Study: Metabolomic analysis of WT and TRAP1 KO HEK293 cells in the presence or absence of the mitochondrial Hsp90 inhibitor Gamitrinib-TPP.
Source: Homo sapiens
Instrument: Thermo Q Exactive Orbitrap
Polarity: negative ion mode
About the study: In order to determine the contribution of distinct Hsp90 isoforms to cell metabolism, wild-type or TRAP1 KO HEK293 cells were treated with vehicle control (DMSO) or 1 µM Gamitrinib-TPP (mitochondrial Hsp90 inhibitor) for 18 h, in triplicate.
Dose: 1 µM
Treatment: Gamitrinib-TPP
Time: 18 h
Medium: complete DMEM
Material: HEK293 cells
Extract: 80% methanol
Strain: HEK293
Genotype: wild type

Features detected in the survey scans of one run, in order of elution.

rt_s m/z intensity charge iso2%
610 311.110 2.0e5 - -
610 269.088 1.0e5 - -
610 99.045 9.5e4 - -
610 205.053 5.7e4 - -
610 567.236 5.2e4 - -
610 156.042 3.9e4 - -
610 164.035 3.8e4 - -
610 288.056 3.2e4 - -
610 445.083 3.0e4 - -
611 144.038 2.0e5 - -
611 179.048 1.7e5 - -
611 392.201 1.0e5 - -
611 250.021 8.4e4 - -
611 322.083 8.3e4 - -
611 387.165 6.5e4 - -
611 577.207 6.2e4 - -
611 360.011 6.1e4 - -
611 452.139 5.7e4 - -
611 166.039 5.7e4 - -
611 178.993 5.0e4 - -
611 402.159 4.4e4 - -
611 151.051 3.8e4 - -
613 118.046 3.7e5 - -
613 112.052 1.7e5 - -
613 261.132 1.6e5 - -
613 179.049 1.5e5 - -
613 299.088 1.5e5 - -
613 132.038 8.5e4 - -
613 222.062 8.4e4 - -
613 155.010 5.5e4 - -
613 545.253 4.8e4 - -
613 128.933 3.9e4 - -
613 520.157 3.7e4 - -
614 156.001 2.8e5 - -
614 424.154 2.6e5 1 -
614 323.079 2.3e5 - -
614 118.084 1.3e5 - -
614 140.986 1.3e5 - -
614 298.247 6.0e4 - -
614 100.041 5.4e4 - -
614 555.225 4.0e4 - -
615 154.087 3.0e5 1 -
615 74.530 1.1e5 - -
615 147.030 7.2e4 - -
615 133.014 5.1e4 - -
615 185.082 4.7e4 - -
615 277.129 4.7e4 - -
615 369.079 4.0e4 - -
615 233.155 3.9e4 - -
616 307.114 3.3e5 1 -
616 353.106 2.1e5 - -
616 118.045 2.0e5 - -
616 232.065 1.9e5 - -
616 305.104 1.5e5 - -
616 287.077 1.4e5 - -
616 118.058 9.7e4 - -
616 118.044 9.4e4 - -
616 214.039 9.4e4 - -
616 91.029 9.0e4 - -
616 249.121 7.3e4 - -
616 263.114 7.0e4 - -
616 293.084 4.9e4 - -
616 390.148 4.6e4 - -
616 858.944 4.4e4 - -
617 156.066 1.3e5 - -
617 154.055 1.2e5 - -
617 191.067 1.0e5 - -
617 494.145 5.8e4 - -
617 376.091 4.4e4 - -
617 136.007 3.7e4 - -
617 272.099 3.2e4 - -
619 268.104 2.8e5 - -
619 137.036 1.6e5 - -
619 216.028 1.5e5 - -
619 89.021 8.8e4 - -
619 186.038 8.6e4 - -
619 297.982 5.9e4 - -
619 152.035 4.6e4 - -
619 159.030 4.5e4 - -
619 460.165 4.4e4 - -
619 139.040 4.0e4 - -
619 312.823 3.9e4 - -
619 335.078 3.7e4 - -
619 245.103 2.9e4 - -
620 119.048 2.4e5 - -
620 412.143 2.0e5 1 -
620 202.083 1.4e5 - -
620 319.100 1.0e5 - -
620 275.065 9.1e4 - -
620 364.060 8.2e4 - -
620 435.108 6.1e4 - -
620 448.154 5.7e4 - -
620 239.040 5.0e4 - -
620 149.024 4.8e4 - -
620 145.087 3.6e4 - -
620 139.999 3.5e4 - -
621 236.065 3.2e5 1 -
621 176.010 2.8e5 - -
621 341.094 2.3e5 - -
621 155.059 2.1e5 - -
621 118.018 1.5e5 - -
621 221.067 1.2e5 - -
621 158.043 1.2e5 - -
621 178.007 8.5e4 - -
621 155.071 8.4e4 - -
621 203.029 8.0e4 - -
621 276.040 7.9e4 - -
621 260.063 7.6e4 - -
621 238.010 5.5e4 - -
621 291.028 4.7e4 - -
621 298.031 3.8e4 - -
621 144.041 3.5e4 - -
622 331.113 1.8e5 - -
622 170.043 1.1e5 - -
622 423.097 9.3e4 - -
622 176.044 8.2e4 - -
622 377.106 6.8e4 - -
622 136.052 6.4e4 - -
622 400.131 5.9e4 - -
622 189.077 5.7e4 - -
622 281.073 5.3e4 - -
622 197.097 5.1e4 - -
622 363.076 4.8e4 - -
622 326.091 4.8e4 - -
622 304.039 4.7e4 - -
622 110.072 4.2e4 - -
622 187.061 4.0e4 - -
622 162.077 3.9e4 - -
623 282.057 3.3e5 - -
623 211.001 2.4e5 - -
623 293.016 7.9e4 - -
623 222.036 7.8e4 - -
623 309.131 5.8e4 - -
623 184.028 4.2e4 - -
623 258.982 4.2e4 - -
623 191.056 3.9e4 - -
623 401.103 3.7e4 - -
623 231.087 3.4e4 - -
623 182.046 3.0e4 - -
623 178.973 2.8e4 - -
623 342.066 2.7e4 - -
625 249.053 2.2e5 - -
625 136.991 2.0e5 - -
625 170.997 2.0e5 - -
625 182.032 1.8e5 - -
625 328.027 1.5e5 - -
625 294.013 8.8e4 - -
625 331.056 6.4e4 - -
625 184.061 6.1e4 - -
625 327.046 5.9e4 - -
625 318.068 4.9e4 - -
625 215.092 4.8e4 - -
625 137.987 4.8e4 - -
625 258.047 4.2e4 - -
625 179.014 3.9e4 - -
625 114.936 3.4e4 - -
625 139.051 3.2e4 - -
625 115.023 3.0e4 - -
625 202.072 2.9e4 - -
625 151.051 2.9e4 - -
626 94.981 3.6e5 - -
626 190.015 3.1e5 - -
626 265.048 2.9e5 - -
626 285.064 1.2e5 - -
626 369.994 7.6e4 - -
626 277.059 6.3e4 - -
626 272.019 5.8e4 - -
626 305.023 4.2e4 - -
626 138.988 3.4e4 - -
626 173.046 3.3e4 - -
626 164.035 3.2e4 - -
626 154.113 3.2e4 - -
626 233.979 3.0e4 - -
627 255.009 2.2e5 - -
627 301.059 2.0e5 - -
627 281.978 1.7e5 - -
627 235.954 1.6e5 - -
627 221.025 5.7e4 - -
627 254.961 5.2e4 - -
627 142.026 4.8e4 - -
627 169.087 4.1e4 - -
627 220.887 3.0e4 - -
628 165.971 2.0e5 - -
628 212.021 1.8e5 - -
628 194.906 1.2e5 - -
628 375.950 9.6e4 - -
628 167.968 7.0e4 - -
628 298.972 5.9e4 - -
628 214.018 5.5e4 - -
629 292.036 2.2e5 - -
629 215.044 2.1e5 - -
629 219.034 1.2e5 - -
629 215.047 7.3e4 - -
629 215.117 5.5e4 - -
629 299.969 4.8e4 - -
629 244.001 3.5e4 - -
631 328.963 3.2e5 - -
631 239.925 1.8e5 - -
631 110.976 1.4e5 - -
631 241.922 1.2e5 - -
631 388.918 9.7e4 - -
631 297.883 8.9e4 - -
631 477.956 5.8e4 - -
631 347.075 4.4e4 - -
631 89.007 3.4e4 - -
631 139.999 2.7e4 - -
632 466.124 3.4e5 - -
632 279.077 2.9e5 - -
632 475.959 1.1e5 - -
632 396.019 7.8e4 - -
632 80.965 7.5e4 - -
632 401.130 7.3e4 - -
632 192.036 6.7e4 - -
632 217.019 6.7e4 - -
632 203.093 5.6e4 - -
632 233.103 5.4e4 - -
632 341.109 5.4e4 - -
632 170.833 4.7e4 - -
632 185.082 4.2e4 - -
632 82.030 3.7e4 - -
633 190.039 2.4e5 - -
633 161.057 2.0e5 - -
633 197.940 1.6e5 - -
633 165.019 1.5e5 - -
633 194.049 1.4e5 - -
633 216.088 1.4e5 - -
633 152.937 1.4e5 - -
633 245.114 1.1e5 - -
633 252.055 1.1e5 - -
633 217.930 8.8e4 - -
633 190.072 7.8e4 - -
633 178.978 6.5e4 - -
633 344.936 5.4e4 - -
634 287.912 2.7e5 - -
634 390.886 2.5e5 - -
634 335.902 2.0e5 - -
634 154.934 1.3e5 - -
634 208.924 1.2e5 - -
634 212.936 1.2e5 - -
634 347.103 1.1e5 - -
634 338.895 1.0e5 - -
634 414.876 1.0e5 - -
634 364.889 9.5e4 - -
634 318.011 9.4e4 - -
634 143.989 9.0e4 - -
634 406.902 9.0e4 - -
634 115.004 8.1e4 - -
634 168.914 7.3e4 - -
634 366.886 7.0e4 - -
634 154.015 6.7e4 - -
634 219.927 6.5e4 - -
634 194.059 5.7e4 - -
634 233.908 5.3e4 - -
634 305.065 5.2e4 - -
635 134.944 1.8e5 - -
635 392.883 1.1e5 - -
635 316.902 9.9e4 - -
635 396.865 9.8e4 - -
635 134.884 9.3e4 - -
635 439.876 8.1e4 - -
635 198.017 7.6e4 - -
635 268.901 6.7e4 - -
635 215.052 6.4e4 - -
635 233.924 6.0e4 - -
635 148.864 5.2e4 - -
635 690.019 4.9e4 - -
637 197.973 3.6e5 - -
637 89.970 3.1e5 - -
637 96.922 2.9e5 - -
637 159.984 2.9e5 - -
637 124.001 2.5e5 - -
637 144.870 2.1e5 - -
637 146.866 2.0e5 - -
637 301.983 1.6e5 - -
637 246.982 1.3e5 - -
637 277.931 1.3e5 - -
637 346.891 1.3e5 - -
637 263.097 1.3e5 - -
637 250.976 1.0e5 - -
637 328.484 9.8e4 - -
637 161.981 9.4e4 - -
637 357.916 9.0e4 - -
637 329.483 9.0e4 - -
637 435.893 9.0e4 - -
637 108.920 8.2e4 - -
637 168.989 8.0e4 - -
637 385.079 7.4e4 - -
637 91.967 7.3e4 - -
637 260.918 6.1e4 - -
637 242.979 5.6e4 - -
638 144.970 2.5e5 - -
638 125.946 1.6e5 - -
638 248.979 1.6e5 - -
638 124.015 1.4e5 - -
638 303.980 1.3e5 - -
638 123.949 1.3e5 - -
638 259.921 1.2e5 - -
638 127.006 1.1e5 - -
638 106.923 1.1e5 - -
638 330.481 9.3e4 - -
638 302.928 9.2e4 - -
638 335.051 8.6e4 - -
639 251.018 2.0e5 - -
639 384.972 1.9e5 - -
639 74.940 1.2e5 - -
639 355.984 1.1e5 - -
639 383.081 9.7e4 - -
639 206.103 8.5e4 - -
639 580.973 7.8e4 - -
640 253.942 3.6e5 - -
640 238.985 3.2e5 - -
640 288.067 2.9e5 - -
640 434.893 2.4e5 - -
640 380.906 2.3e5 1 -
640 286.978 2.3e5 - -
640 199.954 2.2e5 - -
640 257.925 2.2e5 - -
640 72.993 2.2e5 - -
640 275.935 2.0e5 - -
640 356.915 1.8e5 - -
640 436.890 1.6e5 - -
640 246.057 1.4e5 - -
640 82.972 1.3e5 - -
640 484.879 1.1e5 - -
640 358.912 1.1e5 - -
640 381.000 9.9e4 - -
640 354.067 9.0e4 - -
640 216.965 7.9e4 - -
640 668.036 4.9e4 - -
641 80.975 3.3e5 - -
641 236.114 3.0e5 - -
641 521.033 2.5e5 - -
641 173.968 2.1e5 - -
641 315.905 2.0e5 - -
641 564.999 1.9e5 - -
641 440.872 1.8e5 - -
641 145.100 1.6e5 - -
641 278.938 1.3e5 - -
641 355.919 1.2e5 - -
641 200.951 1.2e5 - -
641 433.896 1.2e5 - -
641 217.038 1.1e5 - -
641 379.909 1.1e5 - -
641 328.062 9.0e4 - -
641 126.998 5.1e4 - -
641 358.081 4.4e4 - -
642 418.001 3.8e5 - -
642 378.098 3.1e5 - -
642 240.982 2.6e5 - -
642 543.016 1.8e5 - -
642 125.001 1.5e5 - -
642 499.051 1.5e5 - -
642 218.067 1.0e5 - -
642 139.004 9.4e4 - -
642 462.055 9.1e4 - -
642 417.060 5.5e4 - -
642 107.025 5.0e4 - -
642 70.028 4.0e4 - -
644 176.961 3.5e5 - -
644 236.928 3.0e5 - -
644 326.065 2.2e5 - -
644 233.935 1.9e5 - -
644 249.109 1.9e5 - -
644 290.088 1.8e5 - -
644 235.931 1.7e5 - -
644 386.921 1.1e5 - -
644 132.868 7.0e4 - -
644 288.120 5.5e4 - -
644 337.126 4.3e4 - -
644 263.113 3.6e4 - -
645 241.005 3.2e5 - -
645 199.001 2.2e5 - -
645 330.959 1.9e5 - -
645 255.938 9.7e4 - -
645 497.014 6.0e4 - -
645 128.952 4.9e4 - -
646 220.938 3.5e5 - -
646 439.055 2.0e5 - -
646 158.046 1.8e5 - -
646 176.981 1.4e5 - -
646 142.038 1.3e5 - -
646 175.965 1.0e5 - -
646 351.098 9.2e4 - -
646 89.007 5.9e4 - -
647 352.014 1.9e5 - -
647 218.994 1.8e5 - -
647 202.971 1.8e5 - -
647 143.047 1.7e5 - -
647 118.970 1.7e5 - -
647 187.098 1.6e5 - -
647 261.013 1.5e5 - -
647 182.035 1.3e5 - -
647 204.024 1.2e5 - -
647 169.834 1.0e5 - -
647 84.045 4.7e4 - -
647 359.168 4.6e4 - -
648 134.895 3.2e5 - -
648 407.976 2.1e5 - -
648 188.068 1.6e5 - -
648 223.039 1.4e5 - -
